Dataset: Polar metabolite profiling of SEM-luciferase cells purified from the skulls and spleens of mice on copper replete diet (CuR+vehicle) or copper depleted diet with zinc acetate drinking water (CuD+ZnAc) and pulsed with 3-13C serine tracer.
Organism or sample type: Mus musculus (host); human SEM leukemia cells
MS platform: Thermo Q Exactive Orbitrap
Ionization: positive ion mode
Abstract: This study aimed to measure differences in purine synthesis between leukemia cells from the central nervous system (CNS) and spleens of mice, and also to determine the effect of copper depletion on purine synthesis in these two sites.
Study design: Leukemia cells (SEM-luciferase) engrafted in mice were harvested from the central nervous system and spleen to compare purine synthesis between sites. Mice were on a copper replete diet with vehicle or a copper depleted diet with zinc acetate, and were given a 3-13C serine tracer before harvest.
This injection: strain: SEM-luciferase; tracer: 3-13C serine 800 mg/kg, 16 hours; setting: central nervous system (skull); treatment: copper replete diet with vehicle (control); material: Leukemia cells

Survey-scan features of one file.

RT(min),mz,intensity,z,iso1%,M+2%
2.82,881.848,3.0e5,-,-,-
2.82,518.223,2.6e5,-,-,-
2.82,219.054,2.4e5,-,-,-
2.82,577.379,2.1e5,-,-,-
2.82,445.026,2.1e5,-,-,-
2.82,161.091,2.0e5,-,-,-
2.82,385.029,1.9e5,-,-,-
2.84,85.076,1.2e6,-,-,-
2.84,896.821,2.4e5,-,-,-
2.84,186.148,2.3e5,-,-,-
2.84,237.191,2.3e5,-,-,-
2.84,162.058,2.3e5,-,-,-
2.84,135.101,2.2e5,-,-,-
2.84,748.581,2.0e5,-,-,-
2.84,413.370,1.9e5,-,-,-
2.86,209.100,6.5e5,-,-,-
2.86,894.823,5.4e5,-,-,-
2.86,480.919,3.2e5,-,-,-
2.86,148.096,3.1e5,-,-,-
2.86,323.156,2.3e5,-,-,-
2.86,370.312,2.0e5,-,-,-
2.88,457.277,8.9e5,-,-,-
2.88,498.849,6.5e5,-,-,-
2.88,231.079,5.5e5,-,-,-
2.88,250.087,4.8e5,-,-,-
2.88,305.145,4.6e5,-,-,-
2.88,192.086,3.8e5,-,-,-
2.88,456.891,3.4e5,-,-,-
2.88,219.109,2.4e5,-,-,-
2.90,160.132,1.3e6,-,-,-
2.90,868.858,1.1e6,1,31,25
2.90,114.127,6.2e5,-,-,-
2.90,905.865,4.8e5,-,-,-
2.90,102.054,3.8e5,-,-,-
2.90,144.101,3.5e5,-,-,-
2.90,907.864,3.3e5,-,-,-
2.90,234.129,3.1e5,-,-,-
2.90,884.832,3.1e5,-,-,-
2.90,557.161,2.7e5,-,-,-
2.90,775.608,2.7e5,-,-,-
2.90,506.224,2.7e5,-,-,-
2.90,780.557,2.6e5,-,-,-
2.90,864.616,2.3e5,-,-,-
2.90,822.604,2.3e5,-,-,-
2.90,78.174,2.1e5,-,-,-
2.92,836.885,1.2e6,1,34,29
2.92,232.140,9.3e5,-,-,-
2.92,486.975,4.9e5,-,-,-
2.92,523.921,4.2e5,-,-,-
2.92,232.134,3.9e5,-,-,-
2.92,139.050,2.6e5,-,-,-
2.92,111.493,2.3e5,-,-,-
2.92,702.503,2.2e5,-,-,-
2.92,114.066,2.1e5,-,-,-
2.92,87.062,1.8e5,-,-,-
2.94,232.137,1.2e6,-,-,-
2.94,147.076,9.2e5,-,-,-
2.94,85.028,6.3e5,-,-,-
2.94,247.160,2.2e5,-,-,-
2.94,394.267,2.1e5,-,-,-
2.94,445.703,1.9e5,-,-,-
2.96,261.123,8.1e5,-,-,-
2.96,233.147,5.9e5,-,-,-
2.96,731.572,3.3e5,-,-,-
2.96,104.106,2.7e5,-,-,-
2.96,102.091,2.3e5,-,-,-
2.96,138.065,1.9e5,-,-,-
2.96,267.187,1.8e5,-,-,-
2.96,380.317,1.8e5,-,-,-
2.96,422.955,1.8e5,-,-,-
2.97,202.179,1.3e6,-,-,-
2.97,73.076,1.2e6,-,-,-
2.97,445.978,7.1e5,-,-,-
2.97,97.076,6.2e5,-,-,-
2.97,233.147,6.0e5,-,-,-
2.97,173.080,3.9e5,-,-,-
2.97,852.859,3.5e5,-,-,-
2.97,227.099,3.4e5,-,-,-
2.97,696.404,2.2e5,-,-,-
2.97,112.075,1.9e5,-,-,-
2.99,242.095,5.5e5,-,-,-
2.99,217.101,4.7e5,-,-,-
2.99,621.406,2.4e5,-,-,-
2.99,120.065,2.3e5,-,-,-
2.99,276.171,2.1e5,-,-,-
2.99,299.150,1.6e5,-,-,-
3.01,449.942,9.3e5,-,-,-
3.01,445.993,3.9e5,-,-,-
3.01,849.875,3.3e5,-,-,-
3.01,121.039,2.6e5,-,-,-
3.01,359.188,2.0e5,-,-,-
3.01,421.312,1.8e5,-,-,-
3.01,324.275,1.6e5,-,-,-
3.03,240.097,9.0e5,-,-,-
3.03,842.923,7.5e5,-,-,-
3.03,845.410,4.3e5,-,-,-
3.03,297.230,2.2e5,-,-,-
3.03,192.137,1.6e5,-,-,-
3.03,290.259,1.5e5,-,-,-
3.03,800.583,1.5e5,-,-,-
3.05,428.925,2.8e5,-,-,-
3.05,446.209,1.8e5,-,-,-
3.05,222.218,1.7e5,-,-,-
3.07,194.117,2.2e5,-,-,-
3.07,140.070,1.8e5,-,-,-
3.09,257.070,1.3e6,-,-,-
3.09,412.914,3.5e5,-,-,-
3.09,353.307,2.8e5,-,-,-
3.09,72.050,2.6e5,-,-,-
3.09,136.021,2.5e5,-,-,-
3.09,347.085,2.3e5,-,-,-
3.09,396.177,2.3e5,-,-,-
3.09,283.180,2.1e5,-,-,-
3.09,468.360,2.0e5,-,-,-
3.09,294.106,1.9e5,-,-,-
3.09,343.279,1.7e5,-,-,-
3.09,349.167,1.7e5,-,-,-
3.09,658.475,1.4e5,-,-,-
3.09,703.509,1.3e5,-,-,-
3.11,445.984,1.0e6,-,-,-
3.11,112.086,1.0e6,-,-,-
3.11,844.407,6.8e5,-,-,-
3.11,71.939,6.2e5,-,-,-
3.11,830.875,5.0e5,-,-,-
3.11,71.938,4.7e5,-,-,-
3.11,411.922,4.6e5,-,-,-
3.11,750.375,4.0e5,-,-,-
3.11,90.547,3.5e5,-,-,-
3.11,136.086,3.3e5,-,-,-
3.11,159.112,2.4e5,-,-,-
3.11,203.061,2.4e5,-,-,-
3.11,431.011,2.2e5,-,-,-
3.11,314.169,1.8e5,-,-,-
3.11,203.102,1.7e5,-,-,-
3.11,445.696,1.6e5,-,-,-
3.11,350.141,1.4e5,-,-,-
3.13,843.918,5.9e5,-,-,-
3.13,477.280,3.2e5,-,-,-
3.13,154.097,2.8e5,-,-,-
3.13,225.066,2.5e5,-,-,-
3.13,163.097,2.1e5,-,-,-
3.13,561.297,2.0e5,-,-,-
3.13,395.377,1.6e5,-,-,-
3.13,276.098,1.4e5,-,-,-
3.13,95.060,1.4e5,-,-,-
3.15,197.127,1.1e6,1,12,-
3.15,123.080,2.1e5,-,-,-
3.15,145.096,2.0e5,-,-,-
3.15,156.101,1.9e5,-,-,-
3.15,264.071,1.8e5,-,-,-
3.19,420.933,7.0e5,-,-,-
3.19,328.991,1.9e5,-,-,-
3.19,90.054,1.9e5,-,-,-
3.19,345.214,1.6e5,-,-,-
3.19,152.070,1.4e5,-,-,-
3.20,389.238,2.3e5,-,-,-
3.20,168.122,1.8e5,-,-,-
3.20,165.113,1.7e5,-,-,-
3.20,792.522,1.6e5,-,-,-
3.22,255.037,1.4e6,-,-,-
3.22,138.065,2.3e5,-,-,-
3.22,152.081,2.2e5,-,-,-
3.22,241.088,2.0e5,-,-,-
3.22,831.878,1.8e5,-,-,-
3.22,117.102,1.8e5,-,-,-
3.22,109.101,1.7e5,-,-,-
3.22,726.503,1.3e5,-,-,-
3.24,268.096,4.3e5,-,-,-
3.24,168.065,3.0e5,-,-,-
3.24,136.111,2.0e5,-,-,-
3.24,150.054,1.8e5,-,-,-
3.24,381.151,1.5e5,-,-,-
3.26,113.070,1.0e6,-,-,-
3.26,304.288,2.5e5,-,-,-
3.26,220.126,2.3e5,-,-,-
3.26,832.874,2.2e5,-,-,-
3.26,816.609,2.2e5,-,-,-
3.26,336.009,2.0e5,-,-,-
3.26,220.106,1.9e5,-,-,-
3.26,675.510,1.8e5,-,-,-
3.26,557.161,1.5e5,-,-,-
3.28,131.033,3.9e5,-,-,-
3.28,337.315,2.0e5,-,-,-
3.28,194.117,1.7e5,-,-,-
3.30,442.011,5.3e5,-,-,-
3.30,186.075,2.4e5,-,-,-
3.30,327.187,2.1e5,-,-,-
3.30,775.572,1.7e5,-,-,-
3.30,368.405,1.5e5,-,-,-
3.30,221.112,1.4e5,-,-,-
3.32,146.117,3.9e5,-,-,-
3.32,245.188,2.8e5,-,-,-
3.32,90.177,1.2e5,-,-,-
3.34,445.910,2.4e5,-,-,-
3.34,417.985,2.2e5,-,-,-
3.34,355.323,2.0e5,-,-,-
3.34,228.228,1.6e5,-,-,-
3.34,396.309,1.5e5,-,-,-
3.34,440.332,1.4e5,-,-,-
3.34,191.142,1.4e5,-,-,-
